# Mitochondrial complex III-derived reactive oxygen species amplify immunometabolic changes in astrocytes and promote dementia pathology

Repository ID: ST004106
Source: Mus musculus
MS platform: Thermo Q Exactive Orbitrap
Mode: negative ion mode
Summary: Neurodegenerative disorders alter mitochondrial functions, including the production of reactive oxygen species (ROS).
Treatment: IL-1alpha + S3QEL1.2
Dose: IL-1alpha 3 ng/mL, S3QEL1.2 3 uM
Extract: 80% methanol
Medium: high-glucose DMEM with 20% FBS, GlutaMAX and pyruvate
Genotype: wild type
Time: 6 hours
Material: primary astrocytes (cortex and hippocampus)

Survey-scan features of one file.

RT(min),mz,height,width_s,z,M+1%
1.77,746.513,2.0e5,19,1,67
1.77,465.289,1.7e5,17,-,-
1.77,774.543,1.5e5,18,1,52
1.77,892.607,1.4e5,14,1,64
1.77,868.569,8.7e4,19,1,64
1.77,854.589,5.2e4,19,1,69
1.77,793.546,3.9e4,14,-,-
1.77,421.226,3.7e4,14,-,-
1.77,93.401,3.3e4,11,-,-
1.77,96.291,3.2e4,10,-,-
1.79,764.519,3.7e5,20,1,50
1.79,844.606,3.0e5,20,1,52
1.79,722.513,2.9e5,21,1,56
1.79,762.506,2.8e5,19,1,55
1.79,750.543,2.3e5,26,-,-
1.79,556.123,2.0e5,20,-,-
1.79,313.078,1.8e5,18,-,-
1.79,738.508,1.7e5,20,1,46
1.79,842.551,1.4e5,13,1,49
1.79,894.623,1.0e5,15,1,59
1.79,776.557,1.0e5,20,-,-
1.79,804.576,9.6e4,17,-,-
1.79,821.571,9.3e4,20,-,-
1.79,890.591,8.5e4,14,1,74
1.79,433.140,7.9e4,14,-,-
1.79,824.581,6.6e4,14,1,49
1.79,850.596,5.5e4,12,-,-
1.79,814.560,5.5e4,13,-,-
1.79,832.606,5.4e4,14,-,-
1.79,389.159,4.8e4,12,-,-
1.79,862.560,4.0e4,10,-,-
1.81,816.576,3.5e5,15,1,51
1.81,838.560,2.7e5,23,1,51
1.81,836.544,2.0e5,21,-,-
1.81,558.120,1.4e5,17,1,25
1.81,794.545,1.1e5,19,1,42
1.81,90.958,6.1e4,15,-,-
1.81,852.611,5.9e4,14,-,-
1.81,717.527,5.6e4,36,-,-
1.81,852.576,5.0e4,11,-,-
1.81,142.026,3.9e4,86,-,-
1.81,315.075,3.7e4,8,-,-
1.81,826.558,3.6e4,10,-,-
1.81,258.122,3.6e4,6,-,-
1.81,871.586,3.6e4,15,-,-
1.81,726.543,3.4e4,8,-,-
1.81,87.843,3.1e4,7,-,-
1.81,91.069,3.0e4,7,-,-
1.81,135.895,3.0e4,17,-,-
1.81,359.296,2.9e4,9,-,-
1.83,766.539,4.5e5,23,1,44
1.83,792.578,3.1e5,24,-,-
1.83,834.529,2.5e5,17,1,60
1.83,287.143,2.2e5,15,-,-
1.83,280.135,1.8e5,17,2,36
1.83,339.200,1.6e5,17,-,-
1.83,293.179,1.4e5,13,-,-
1.83,773.532,1.2e5,19,-,-
1.83,467.305,1.0e5,17,1,32
1.83,843.593,9.9e4,17,-,-
1.83,343.170,8.1e4,12,-,-
1.83,566.152,7.1e4,14,-,-
1.83,334.283,7.0e4,20,-,-
1.83,466.292,6.0e4,18,-,-
1.83,357.280,4.5e4,9,-,-
1.83,241.056,4.1e4,21,-,-
1.83,297.047,3.8e4,8,-,-
1.83,307.195,3.6e4,8,-,-
1.83,381.231,3.5e4,8,-,-
1.83,121.041,3.5e4,17,-,-
1.85,885.549,4.5e5,19,-,-
1.85,311.168,4.2e5,14,1,23
1.85,325.184,3.6e5,15,1,27
1.85,883.534,1.9e5,17,1,47
1.85,820.567,1.6e5,24,-,-
1.85,388.155,1.4e5,15,-,-
1.85,857.517,1.2e5,17,-,-
1.85,742.539,1.0e5,17,-,-
1.85,308.267,7.7e4,17,-,-
1.85,805.580,6.4e4,19,-,-
1.85,437.257,4.1e4,11,-,-
1.85,752.553,3.9e4,19,-,-
1.85,73.250,3.6e4,6,-,-
1.85,846.584,3.4e4,11,-,-
1.85,337.205,3.2e4,6,-,-
1.85,787.533,2.9e4,7,-,-
1.87,810.529,2.0e5,20,1,53
1.87,297.153,1.8e5,12,-,-
1.87,295.264,1.5e5,15,-,-
1.87,547.261,1.1e5,14,-,-
1.87,223.028,9.1e4,23,-,-
1.87,792.541,8.4e4,17,-,-
1.87,309.174,8.3e4,13,-,-
1.87,297.280,7.8e4,18,-,-
1.87,205.160,7.8e4,20,-,-
1.87,557.126,6.5e4,18,-,-
1.87,744.552,5.3e4,15,-,-
1.87,384.312,4.9e4,9,-,-
1.87,763.589,4.7e4,23,-,-
1.87,309.109,4.2e4,11,-,-
